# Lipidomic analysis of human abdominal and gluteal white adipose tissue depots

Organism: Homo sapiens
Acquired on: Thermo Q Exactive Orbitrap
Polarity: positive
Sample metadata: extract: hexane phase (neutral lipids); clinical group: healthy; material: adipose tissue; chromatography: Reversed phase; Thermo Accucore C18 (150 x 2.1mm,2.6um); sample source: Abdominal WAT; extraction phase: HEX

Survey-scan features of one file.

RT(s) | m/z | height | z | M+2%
808 | 783.6129 | 1.2e5 | - | -
808 | 873.7765 | 1.2e5 | - | -
808 | 429.2616 | 1.0e5 | - | -
808 | 797.7434 | 9.8e4 | - | -
808 | 906.8479 | 8.3e4 | - | -
811 | 661.5206 | 1.7e6 | 1 | -
811 | 313.2742 | 1.6e6 | 1 | -
811 | 685.4993 | 1.5e6 | 1 | -
811 | 656.5644 | 1.0e6 | - | -
811 | 703.5692 | 7.0e5 | - | -
811 | 698.6153 | 6.3e5 | - | -
811 | 595.5312 | 5.5e5 | 1 | -
811 | 702.4901 | 4.0e5 | - | -
811 | 675.4710 | 3.5e5 | 1 | -
811 | 666.5682 | 3.4e5 | 1 | -
811 | 753.4877 | 3.2e5 | - | -
811 | 677.4958 | 3.1e5 | - | -
811 | 671.5234 | 2.1e5 | 1 | -
811 | 529.4629 | 2.1e5 | - | -
811 | 1007.7903 | 1.8e5 | - | -
811 | 257.1906 | 1.1e5 | - | -
811 | 697.5388 | 1.0e5 | - | -
811 | 553.3921 | 7.8e4 | - | -
814 | 724.6096 | 2.3e5 | - | -
814 | 642.5338 | 9.4e4 | - | -
814 | 300.2176 | 8.9e4 | - | -
816 | 551.5048 | 2.5e5 | - | -
816 | 522.3861 | 1.2e5 | - | -
816 | 836.7706 | 8.9e4 | - | -
819 | 586.5424 | 1.0e6 | - | -
819 | 607.4718 | 3.9e5 | - | -
819 | 659.4817 | 2.4e5 | - | -
819 | 414.1839 | 9.6e4 | - | -
822 | 811.6443 | 1.9e5 | 1 | -
822 | 779.6603 | 1.2e5 | - | -
824 | 996.3121 | 3.7e5 | - | -
824 | 785.6284 | 2.9e5 | - | -
824 | 998.3116 | 2.8e5 | - | -
824 | 508.5102 | 2.1e5 | - | -
824 | 415.1067 | 8.8e4 | - | -
824 | 432.3332 | 8.7e4 | - | -
824 | 537.3572 | 7.9e4 | - | -
827 | 780.6728 | 4.5e5 | 1 | -
827 | 806.6889 | 2.8e5 | 1 | -
827 | 536.1671 | 1.8e5 | - | -
827 | 379.2532 | 1.4e5 | - | -
827 | 464.3751 | 1.3e5 | - | -
827 | 270.2799 | 1.2e5 | - | -
827 | 682.3649 | 9.6e4 | - | -
827 | 259.1911 | 8.8e4 | - | -
830 | 704.5840 | 9.2e5 | 1 | -
830 | 272.2590 | 7.4e5 | - | -
830 | 730.5997 | 5.4e5 | 1 | -
830 | 419.3166 | 4.3e5 | 1 | -
830 | 709.5418 | 3.9e5 | - | -
830 | 752.6411 | 3.1e5 | 1 | -
830 | 631.5292 | 3.0e5 | - | -
830 | 626.5737 | 2.8e5 | - | -
830 | 725.5160 | 1.7e5 | - | -
830 | 630.6202 | 1.7e5 | - | -
830 | 698.5938 | 1.4e5 | - | -
830 | 531.4099 | 1.2e5 | - | -
830 | 253.1805 | 1.1e5 | - | -
830 | 433.3327 | 1.0e5 | - | -
830 | 411.1732 | 1.0e5 | - | -
830 | 695.6023 | 9.9e4 | - | -
830 | 270.2151 | 7.9e4 | - | -
830 | 319.2850 | 7.7e4 | - | -
833 | 701.5135 | 1.1e6 | 1 | -
833 | 646.6154 | 6.8e5 | 1 | -
833 | 709.6187 | 6.5e5 | 1 | -
833 | 437.3469 | 3.6e5 | - | -
833 | 832.7050 | 3.3e5 | 1 | -
833 | 735.5551 | 2.6e5 | - | -
833 | 655.3371 | 1.2e5 | - | -
833 | 504.3910 | 9.7e4 | - | -
833 | 908.7907 | 8.1e4 | - | -
833 | 442.1261 | 7.6e4 | - | -
835 | 837.6604 | 2.5e5 | 1 | -
835 | 726.6256 | 2.4e5 | 1 | -
835 | 605.5135 | 2.1e5 | - | -
835 | 820.7042 | 1.4e5 | - | -
835 | 879.7489 | 1.0e5 | - | -
835 | 427.8475 | 9.2e4 | - | -
835 | 920.7573 | 9.1e4 | - | -
838 | 792.6732 | 9.8e5 | 1 | 29
838 | 797.6286 | 8.4e5 | 1 | 15
838 | 683.6034 | 7.7e5 | 1 | -
838 | 600.5721 | 6.3e5 | 1 | -
838 | 437.8763 | 2.5e5 | - | -
838 | 549.4887 | 1.5e5 | - | -
838 | 813.6029 | 1.4e5 | - | -
838 | 409.3326 | 1.2e5 | - | -
838 | 436.8722 | 1.1e5 | - | -
838 | 490.8708 | 9.0e4 | - | -
841 | 269.2270 | 2.0e5 | - | -
841 | 788.5880 | 1.1e5 | - | -
841 | 372.1368 | 1.1e5 | - | -
841 | 852.7309 | 1.0e5 | - | -
843 | 766.6574 | 1.4e6 | 1 | 16
